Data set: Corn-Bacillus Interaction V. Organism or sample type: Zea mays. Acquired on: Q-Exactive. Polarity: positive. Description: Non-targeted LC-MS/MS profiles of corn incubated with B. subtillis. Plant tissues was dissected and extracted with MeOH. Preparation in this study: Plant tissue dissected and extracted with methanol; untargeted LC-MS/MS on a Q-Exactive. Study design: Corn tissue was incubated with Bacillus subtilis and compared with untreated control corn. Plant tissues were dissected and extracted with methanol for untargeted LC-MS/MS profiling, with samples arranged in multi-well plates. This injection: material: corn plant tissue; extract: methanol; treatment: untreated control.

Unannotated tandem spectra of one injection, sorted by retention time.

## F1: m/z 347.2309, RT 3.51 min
s, over 25%: 347.2304. m, 5 to 25%: 80.9487. w, up to 5%: 82.9455 / 84.0451 / 84.9243 / 128.0871 / 173.8152 / 274.9180.

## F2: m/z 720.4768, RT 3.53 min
s, over 25%: 117.0910 / 175.1330. m, 5 to 25%: 115.0766 / 233.1747 / 447.3550. w, up to 5%: 118.0954 / 135.1027 / 176.1385 / 291.2215 / 313.2225 / 514.3361 / 541.4020.

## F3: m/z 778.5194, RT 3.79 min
s, over 25%: 117.0911 / 175.1328. m, 5 to 25%: 86.0972 / 115.0768 / 146.9827 / 184.0762 / 233.1781 / 447.3542. w, up to 5%: 112.1093 / 629.3789 / 639.9258.

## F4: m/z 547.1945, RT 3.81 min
s, over 25%: 147.0440 / 383.1567. m, 5 to 25%: 107.0500 / 119.0504 / 167.0714 / 231.1053 / 291.1041 / 368.1293 / 384.1548. w, up to 5%: 94.0353 / 101.1166.

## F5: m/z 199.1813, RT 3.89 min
s, over 25%: 88.9697 / 100.0770 / 125.0044 / 128.9526 / 131.9762 / 135.9475 / 146.9636 / 153.9584 / 158.9638 / 199.1839. m, 5 to 25%: 106.9935 / 125.9630 / 149.9872 / 176.9746.

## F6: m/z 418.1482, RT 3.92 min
s, over 25%: 349.0995 / 372.1168. m, 5 to 25%: 90.9766 / 220.9373 / 282.9094 / 331.0946 / 350.1024 / 350.8950 / 354.1078 / 367.1168. w, up to 5%: 300.9191 / 351.1050 / 368.1200 / 373.1249.

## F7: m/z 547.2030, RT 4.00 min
s, over 25%: 147.0442. m, 5 to 25%: 119.0501 / 148.0492 / 351.1295 / 383.1561. w, up to 5%: 86.9280 / 91.0548 / 127.1679 / 299.2898 / 323.1296 / 359.8583 / 384.1580.

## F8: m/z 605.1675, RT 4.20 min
s, over 25%: 541.1263 / 559.1339 / 560.1353. m, 5 to 25%: 386.9589 / 404.9659 / 523.1193 / 542.1362 / 561.1420. w, up to 5%: 122.0285 / 161.0614 / 249.1663 / 543.1301.

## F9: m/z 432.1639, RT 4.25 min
s, over 25%: 363.1152. m, 5 to 25%: 345.1119 / 364.1199 / 381.1314 / 386.1314. w, up to 5%: 89.0602 / 133.0871 / 138.0175 / 289.2378 / 291.3161 / 347.3049 / 365.1169 / 368.1253 / 414.1972.

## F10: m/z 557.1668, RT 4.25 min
s, over 25%: 177.0547. m, 5 to 25%: 117.0923 / 145.0286 / 169.0520 / 178.0584. w, up to 5%: 89.0601 / 127.0402 / 146.0333 / 343.2966.

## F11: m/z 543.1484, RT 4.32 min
s, over 25%: 543.1455. m, 5 to 25%: 161.0601 / 193.0882 / 381.1382. w, up to 5%: 89.0609 / 105.0712 / 133.0661 / 207.2413 / 262.9283 / 290.8338 / 374.9613 / 476.2897.

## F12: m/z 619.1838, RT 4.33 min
s, over 25%: 555.1393 / 573.1502 / 574.1523. m, 5 to 25%: 386.9595 / 404.9702 / 537.1417 / 556.1426 / 575.1489. w, up to 5%: 89.0605 / 493.2042 / 511.2130 / 557.1445 / 573.0641.

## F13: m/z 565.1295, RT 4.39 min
s, over 25%: 565.1282. m, 5 to 25%: 184.0752. w, up to 5%: 89.0605 / 130.8773 / 147.0458 / 394.0809.

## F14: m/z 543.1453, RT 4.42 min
s, over 25%: 543.1459. m, 5 to 25%: 153.0184. w, up to 5%: 85.0290 / 374.9652 / 409.1669 / 478.3402.

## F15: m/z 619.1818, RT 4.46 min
s, over 25%: 555.1396 / 573.1502 / 574.1535. m, 5 to 25%: 404.9701 / 493.2019 / 537.1421 / 556.1433 / 557.1486 / 575.1500. w, up to 5%: 386.9583 / 511.2106 / 578.1572.

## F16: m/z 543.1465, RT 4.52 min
s, over 25%: 543.1452. w, up to 5%: 89.0607 / 90.0830 / 121.0637 / 254.7517 / 452.7090.

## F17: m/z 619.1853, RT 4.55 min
s, over 25%: 555.1397 / 573.1509 / 574.1512. m, 5 to 25%: 80.9486 / 89.0604 / 404.9657 / 556.1549 / 575.1639. w, up to 5%: 133.0866 / 152.1576 / 316.9938 / 386.9561 / 444.8892 / 557.1448.

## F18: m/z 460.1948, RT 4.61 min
s, over 25%: 391.1464 / 414.1623. m, 5 to 25%: 119.0871 / 373.1359 / 392.1497 / 393.1522 / 409.1563 / 415.1744. w, up to 5%: 324.8985 / 396.1567 / 410.1632.

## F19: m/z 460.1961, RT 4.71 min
s, over 25%: 391.1463. m, 5 to 25%: 119.0871 / 373.1357 / 391.0980 / 392.1499 / 393.1526 / 409.1568 / 414.1623 / 415.1639. w, up to 5%: 324.8961 / 396.1593 / 410.1682.

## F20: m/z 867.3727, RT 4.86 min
s, over 25%: 453.1677. m, 5 to 25%: 140.0696 / 437.2013 / 454.1720 / 455.1711. w, up to 5%: 300.1466 / 304.9533 / 348.4263 / 438.1003 / 502.3297 / 585.4284 / 620.4611 / 681.7327 / 695.7010.

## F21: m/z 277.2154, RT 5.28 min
s, over 25%: 81.0701 / 93.0700 / 151.1119 / 235.1695. m, 5 to 25%: 79.0546 / 81.0337 / 91.0544 / 95.0492 / 95.0856 / 105.0699 / 107.0856 / 121.1015 / 179.1071 / 236.1731.

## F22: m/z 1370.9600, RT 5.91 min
s, over 25%: 439.2033 / 495.2661 / 496.2692 / 551.3284 / 607.3913 / 608.3946 / 663.4542 / 664.4576. m, 5 to 25%: 327.0775 / 383.1410 / 440.2072 / 552.3323 / 665.4611 / 708.5114.

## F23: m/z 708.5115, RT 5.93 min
s, over 25%: 383.1411 / 439.2034 / 495.2661 / 496.2693 / 551.3286 / 552.3322 / 607.3916 / 608.3950 / 663.4540 / 664.4575. m, 5 to 25%: 134.9818 / 440.2068 / 497.2726 / 597.4855.

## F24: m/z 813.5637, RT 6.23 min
s, over 25%: 534.2629 / 535.2699 / 536.2736 / 813.5681. m, 5 to 25%: 124.0823 / 177.0548 / 184.0736 / 435.2529 / 447.2182 / 461.2332 / 462.2388 / 507.2812. w, up to 5%: 117.0925 / 537.2872.

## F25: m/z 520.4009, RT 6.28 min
s, over 25%: 177.0549 / 191.1067 / 250.1437 / 278.1380 / 520.3997. m, 5 to 25%: 149.0980 / 232.1367 / 251.1509 / 296.1522 / 408.2786. w, up to 5%: 145.0290 / 190.1247 / 297.0165 / 392.8102.

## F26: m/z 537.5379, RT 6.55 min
s, over 25%: 281.2947 / 282.2832 / 299.3049. m, 5 to 25%: 283.2823 / 300.3132 / 537.5428.

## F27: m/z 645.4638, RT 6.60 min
s, over 25%: 213.0759. m, 5 to 25%: 89.0606 / 102.0686 / 117.0927 / 123.0818 / 124.0822 / 139.0754 / 146.0958 / 167.0702 / 185.0805 / 195.0684 / 214.0792 / 519.3627 / 645.4663.
